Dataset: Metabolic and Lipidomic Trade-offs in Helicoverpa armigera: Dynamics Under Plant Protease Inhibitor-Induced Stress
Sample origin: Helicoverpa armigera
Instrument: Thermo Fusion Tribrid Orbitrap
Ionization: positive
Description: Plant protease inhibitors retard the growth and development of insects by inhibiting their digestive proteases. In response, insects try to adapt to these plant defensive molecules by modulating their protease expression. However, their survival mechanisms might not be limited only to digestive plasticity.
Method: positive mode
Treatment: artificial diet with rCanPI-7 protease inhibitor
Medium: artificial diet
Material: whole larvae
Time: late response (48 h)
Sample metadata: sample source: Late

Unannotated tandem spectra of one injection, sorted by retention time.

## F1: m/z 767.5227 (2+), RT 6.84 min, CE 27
- >50%: 227.1990
- 10-50%: 228.2024 133.0851
- <10%: 89.0593 173.5020 177.1109 199.1680 87.0437 255.2305 243.1215

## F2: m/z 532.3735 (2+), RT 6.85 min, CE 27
- >50%: 311.2921
- 10-50%: 173.4995 133.0849 358.3056 89.0591 95.0850
- <10%: 149.1314 109.1004 81.0692 135.1159 133.1003 121.1003 147.1160 123.1159 107.0849 406.5942 360.3245 213.1633 161.1310 159.1160 304.2407 175.1472

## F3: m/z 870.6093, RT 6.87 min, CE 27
- >50%: 311.2922
- <10%: 89.0593 133.0851 99.0435 155.0691 87.0436

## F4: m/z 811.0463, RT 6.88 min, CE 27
- >50%: 227.1990
- 10-50%: 184.0723 89.0592 627.4574 133.0851
- <10%: 228.2024 199.1674 255.2300 751.4451 283.2608 87.0434 752.4485 171.1370 86.0958 807.7949 575.4309 223.7758 155.0695 75.9507

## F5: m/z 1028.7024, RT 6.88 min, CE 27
- >50%: 227.1990 199.1679
- <10%: 171.1366 255.2298 407.3903 407.3619

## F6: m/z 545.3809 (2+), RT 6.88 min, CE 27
- >50%: 227.1989 255.2299 199.1679 171.1368 133.1003
- 10-50%: 134.1037 486.2642 510.3818 171.1006 340.2890 146.9807 173.4986 133.0849
- <10%: 148.8468 89.0590 153.0897 213.1472 545.3870 228.2026 147.0793 148.8373 227.1266

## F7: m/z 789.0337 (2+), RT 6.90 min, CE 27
- >50%: 227.1989
- 10-50%: 184.0720 89.0592 133.0850 228.2021
- <10%: 173.5012 199.1677 255.2299 177.1108 87.0434

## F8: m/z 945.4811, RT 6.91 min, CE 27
- >50%: 274.9672
- 10-50%: 337.2712 335.2555 609.2154 611.2311
- <10%: 256.9566 95.0850 349.0037 109.1004 626.0294 406.7576 212.0427 536.3458 406.7980

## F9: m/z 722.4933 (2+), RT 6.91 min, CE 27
- >50%: 227.1989
- <10%: 133.0851 89.0592 228.2022 199.1676 255.2299 177.1109 173.4957

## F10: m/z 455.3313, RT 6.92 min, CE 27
- >50%: 455.3311
- <10%: 455.2560 455.4061 455.3914 455.2710

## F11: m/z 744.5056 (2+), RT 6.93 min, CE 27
- >50%: 227.1989
- 10-50%: 133.0851
- <10%: 89.0592 228.2021 744.5149 255.2302 177.1110 199.1681

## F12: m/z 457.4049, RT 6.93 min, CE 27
- >50%: 457.4057 257.2651 256.2615 228.2024 229.2342
- 10-50%: 227.1990 228.2305 85.0280 256.2336 255.2301 398.3321
- <10%: 86.0313 102.0905 247.2444 274.2720 285.2967 275.2758

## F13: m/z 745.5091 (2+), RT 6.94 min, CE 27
- >50%: 227.1989
- 10-50%: 228.2023 133.0850
- <10%: 89.0592 173.5011 255.2297 199.1677 87.0434 177.1109 229.2048

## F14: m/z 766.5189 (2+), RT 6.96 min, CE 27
- >50%: 227.1989
- 10-50%: 133.0851 89.0592
- <10%: 228.2020 255.2297 199.1677 177.1109 173.5044 87.0434 287.1468

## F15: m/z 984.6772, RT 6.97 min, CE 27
- >50%: 227.1989 199.1679
- <10%: 259.1677 801.5444 171.1368 255.2290 155.0691 133.1000

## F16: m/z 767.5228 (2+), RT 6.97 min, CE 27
- >50%: 227.1989
- 10-50%: 228.2022 89.0592 173.5019 133.0850
- <10%: 255.2300 199.1676 177.1107 287.1468 111.0432 256.2331 171.1367 155.0691 95.0849 87.0436

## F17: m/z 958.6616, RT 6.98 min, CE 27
- >50%: 311.2923
- <10%: 133.0851 148.8575 148.8376 148.8457 89.0591 148.8271 386.7985 823.7213 840.8724 278.1292 353.2479 148.8658 224.0606 87.0963 919.4458 136.1380 327.6506 309.9207 104.0389

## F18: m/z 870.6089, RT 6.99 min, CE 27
- >50%: 311.2921
- <10%: 89.0592 133.0848 99.0435 155.0689 184.0718

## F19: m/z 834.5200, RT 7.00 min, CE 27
- >50%: 651.4549
- 10-50%: 775.4465 184.0720
- <10%: 86.0959 146.9804 834.5157 563.3673 133.0850

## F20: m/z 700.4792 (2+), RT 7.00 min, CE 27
- >50%: 227.1989
- 10-50%: 133.0850 89.0592
- <10%: 228.2022 177.1111 95.0850 199.1676 173.5048 173.4951 255.2302 199.0950 243.1210

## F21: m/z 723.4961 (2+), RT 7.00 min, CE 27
- >50%: 227.1989
- 10-50%: 228.2023 133.0851 89.0592
- <10%: 723.4858 199.1679 173.5020 255.2297 229.2050 129.0650 177.1109 95.0849 425.2982 279.2296 147.0753

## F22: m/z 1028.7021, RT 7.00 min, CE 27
- >50%: 255.2301 171.1369 227.1989 199.1678
- <10%: 409.2866 155.0687 827.7319 419.9919 856.6107 428.8636 278.7033 179.0117 219.9328

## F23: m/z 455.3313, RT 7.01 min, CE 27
- >50%: 455.3310
- <10%: 455.4062 455.2563 455.3909 455.2711

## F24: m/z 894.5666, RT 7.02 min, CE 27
- >50%: 431.1670 579.2186 487.2293
- 10-50%: 415.1722 543.2916 635.2808 471.2345 597.2289 527.2967 691.3433 267.1208 747.4055 221.1157 165.0536 599.3542
- <10%: 219.1728 323.1829 433.1828 653.2910 803.4673 583.3573 83.0488

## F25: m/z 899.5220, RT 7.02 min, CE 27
- >50%: 899.5218
- <10%: 99.9452 99.9494 621.3351 661.4034

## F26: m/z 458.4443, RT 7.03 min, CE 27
- >50%: 458.4442
- 10-50%: 229.2340 256.2335 257.2364 228.2306 230.2371
- <10%: 402.2246 255.2301 228.2026 257.2649 258.2686 256.2598 85.0280 401.2207 346.1617 247.2439 229.2056 102.0908 227.1992 88.0751 86.0313 246.2409

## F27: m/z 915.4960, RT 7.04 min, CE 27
- >50%: 915.4958
- 10-50%: 311.2925 312.2955
- <10%: 89.0591 133.0849 407.8985 535.6190 286.7902 177.1104 223.1735 770.1171 628.0077 652.0529 101.0428

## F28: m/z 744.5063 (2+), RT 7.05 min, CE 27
- >50%: 227.1989
- 10-50%: 133.0851 89.0593
- <10%: 255.2300 199.1680 228.2027 177.1110 603.4597 173.5050 173.4954 287.1469 87.0435 184.0718

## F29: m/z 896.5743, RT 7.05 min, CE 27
- >50%: 432.1703 431.1672 581.2253 433.1732 580.2219 488.2325
- 10-50%: 416.1755 544.2942 545.2973 489.2350 598.2336 599.2351 693.3503 749.4109 415.1735 637.2874 487.2295 636.2858 528.3002 472.2384 579.2184 417.1776

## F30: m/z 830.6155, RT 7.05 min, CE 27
- >50%: 184.0720 311.2921
- <10%: 133.0851 89.0593 86.0961

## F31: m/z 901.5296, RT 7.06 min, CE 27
- >50%: 901.5284
- <10%: 478.3624 581.7282 125.0119 152.8424 408.1236 117.9402 112.9804 107.1128 202.1897

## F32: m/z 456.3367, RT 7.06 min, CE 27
- >50%: 228.2307 255.2302
- 10-50%: 256.2617 456.3379
- <10%: 227.1991 85.0280 246.2412

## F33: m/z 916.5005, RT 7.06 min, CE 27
- >50%: 916.4994
- <10%: 312.2960 184.0723 405.8398 311.2932 565.1212 704.6566 365.8776 476.1008 313.2986 405.9108 89.0592 156.9312

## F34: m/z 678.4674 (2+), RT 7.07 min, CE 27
- >50%: 227.1990
- <10%: 133.0851 89.0593 173.4987 184.0723 228.2022 255.2301 177.1108 243.1207 95.0848 287.1467

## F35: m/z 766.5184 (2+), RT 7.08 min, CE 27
- >50%: 227.1990
- 10-50%: 173.5026 89.0593 133.0851 283.2610 171.1371
- <10%: 199.1678 255.2302 228.2023 177.1110 87.0436 173.4933 1490.4064 405.5615 195.1210 498.0767 1048.3029 1197.5687 167.2382 89.9645 690.1138 287.1476

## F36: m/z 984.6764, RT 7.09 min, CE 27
- >50%: 255.2300 227.1990 199.1678 171.1368
- 10-50%: 259.1672
- <10%: 801.5435 408.0449 842.5306 99.0435 443.0575 702.0248 264.8130 89.0591 517.3129 155.0688 572.8857 548.9189 639.6833 299.0515 560.1523 77.0814 497.6810

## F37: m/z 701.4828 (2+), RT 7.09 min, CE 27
- >50%: 227.1990
- 10-50%: 228.2024 133.0851
- <10%: 89.0593 199.1681 173.5041 255.2299 177.1108 95.0849 109.1005 173.4946 331.1724 243.1208 87.0435 287.1463 229.2058

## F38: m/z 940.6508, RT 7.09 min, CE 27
- >50%: 337.2714 335.2557 227.1990 199.1679
- <10%: 95.0851 81.0695 121.1005 109.1006 133.1002

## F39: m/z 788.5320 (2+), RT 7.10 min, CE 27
- >50%: 184.0721
- 10-50%: 227.1990 311.2924 312.2957 173.4983 313.2974
- <10%: 171.1369 133.0851 283.2616 89.0591 156.1121 770.5287 177.1109 406.3284 388.8475 647.4873 531.4032 749.9696 117.0900 976.2552 391.7253 538.9462

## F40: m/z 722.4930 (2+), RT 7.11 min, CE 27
- >50%: 227.1989
- 10-50%: 133.0851 89.0593
- <10%: 199.1680 255.2302 228.2023 177.1109 173.5036 283.2614 287.1469 331.1732 243.1210 184.0718

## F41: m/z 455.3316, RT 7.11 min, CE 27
- >50%: 455.3311
- <10%: 173.4983

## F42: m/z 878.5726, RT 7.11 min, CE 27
- >50%: 415.1723 527.2970 471.2346
- 10-50%: 563.2240 619.2862 675.3482 731.4112 581.2347 583.3582
- <10%: 219.1728 267.1208 637.2971 163.1104 787.4697 639.4180 149.0585 843.5366

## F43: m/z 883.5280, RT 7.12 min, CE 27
- >50%: 883.5272
- <10%: 405.9970 394.4502 290.0448 747.4796 93.0035 215.2130 153.1075 395.1729

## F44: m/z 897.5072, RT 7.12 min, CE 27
- >50%: 897.5062
- <10%: 581.2242 433.1734 227.1987 432.1707 199.1677 488.2341 619.3175 545.2979 546.2972 694.3528 638.2926 582.2252 489.2328 597.3379 415.1720 431.1673 416.1758 407.8630 571.2389 417.1766 696.1755

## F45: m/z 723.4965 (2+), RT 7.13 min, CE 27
- >50%: 227.1990
- 10-50%: 228.2023 723.4865 89.0593 133.0851 173.4984
- <10%: 199.1682 255.2301 129.0648 177.1111 279.2300 283.2617 147.0748 87.0434 229.2047 425.2985 171.1365 130.0489 239.1472 95.0850 155.0694

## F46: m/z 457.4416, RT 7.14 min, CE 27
- >50%: 457.4413
- 10-50%: 228.2306 256.2335 229.2341 200.1996 284.2646
- <10%: 255.2301 201.2032 283.2611 401.2216 257.2649 85.0280 227.1989 256.2617 228.2033 102.0909 88.0752 345.1593

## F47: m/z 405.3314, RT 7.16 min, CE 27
- >50%: 405.3308
- <10%: 387.3195 95.0850

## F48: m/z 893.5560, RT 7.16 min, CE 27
- >50%: 219.0999
- 10-50%: 220.1034 163.0379 259.1673
- <10%: 164.0412 746.3935 260.1705 858.5165 542.2787 598.3431 802.4544

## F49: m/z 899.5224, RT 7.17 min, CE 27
- >50%: 899.5208
- <10%: 99.9451 99.9493 621.3333 661.4003

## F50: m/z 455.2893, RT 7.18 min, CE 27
- >50%: 455.3311
- <10%: 455.2559

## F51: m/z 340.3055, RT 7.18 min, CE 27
- >50%: 340.3055
- 10-50%: 95.0850 109.1006 81.0694 121.1004 123.1161 119.0848 135.1160 216.1814 159.1158 107.0849 133.1004 160.1191 149.1315 147.1159 202.1658
- <10%: 230.1968 162.1348 96.0883 161.1316 173.1313 284.2433

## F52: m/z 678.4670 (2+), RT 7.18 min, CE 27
- >50%: 227.1989
- <10%: 133.0851 89.0592 255.2301 228.2022 199.1679 173.5029 177.1110 287.1472 109.1005 243.1211 95.0851 155.0689

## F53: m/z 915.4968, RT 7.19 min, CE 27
- >50%: 915.4947
- 10-50%: 311.2921 312.2956
- <10%: 673.9873 406.0507 470.3712 358.6696 133.0853 348.2889 423.8684 375.4172 481.1825 96.0551 405.9200

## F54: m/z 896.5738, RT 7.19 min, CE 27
- >50%: 199.1678 227.1989
- 10-50%: 432.1696 431.1677 581.2255 433.1727 544.2948
- <10%: 580.2241 488.2334 416.1744 599.2365 415.1734 693.3492 749.4138 487.2302 472.2384 489.2370 598.2323 545.2989 637.2884 417.1790 543.2919

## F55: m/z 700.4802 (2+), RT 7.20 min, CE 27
- >50%: 227.1989
- 10-50%: 133.0851 89.0592
- <10%: 255.2302 228.2020 199.1678 283.2608 171.1367 173.5013 177.1110 243.1205 109.1004 287.1473 87.0432 312.2964 331.1721 95.0849

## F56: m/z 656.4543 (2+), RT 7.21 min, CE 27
- >50%: 227.1989
- <10%: 133.0851 89.0593 228.2024 255.2298 199.1676 173.4986 656.4493 109.1004 95.0849 243.1208 287.1469 111.0433 177.1107 199.0949 95.0484 331.1729

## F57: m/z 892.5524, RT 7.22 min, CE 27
- >50%: 219.1001
- 10-50%: 163.0380 259.1671
- <10%: 745.3898 527.2978 541.2767 857.5200 191.1052 801.4518

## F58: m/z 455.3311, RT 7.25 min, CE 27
- >50%: 455.3311
- <10%: 173.4966 200.1991 133.0849

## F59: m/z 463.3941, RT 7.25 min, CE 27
- >50%: 360.0262
- 10-50%: 359.0259 430.0858 342.0156 91.0569 149.0439 167.0542
- <10%: 341.0158 361.0222 343.9947 150.0432 225.0410 168.0537 325.9836 226.0414 446.1165

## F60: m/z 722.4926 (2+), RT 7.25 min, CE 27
- >50%: 227.1989
- 10-50%: 133.0852 283.2613 173.4993 171.1369
- <10%: 89.0593 228.2023 199.1676 255.2299 177.1110 184.0717 331.1731 95.0849 1368.2595 1298.9655 238.0561 934.0541 1025.2278 287.1464 407.4430 199.0951 245.2016

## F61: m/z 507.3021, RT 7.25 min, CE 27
- >50%: 439.3151 379.2944
- <10%: 381.2952 81.0693 90.9761 448.7071

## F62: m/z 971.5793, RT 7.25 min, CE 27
- >50%: 971.5782
- <10%: 148.8387 148.8469 148.8305 107.9517 148.8555 148.8231 148.8624 458.3215 204.1517 260.1700 148.8782 248.0378 330.8226 107.9551 98.0566

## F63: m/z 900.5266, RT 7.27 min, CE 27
- >50%: 199.1678 227.1988 900.5241
- <10%: 184.0727 406.0730 255.8504 311.2936 310.2934 89.9582
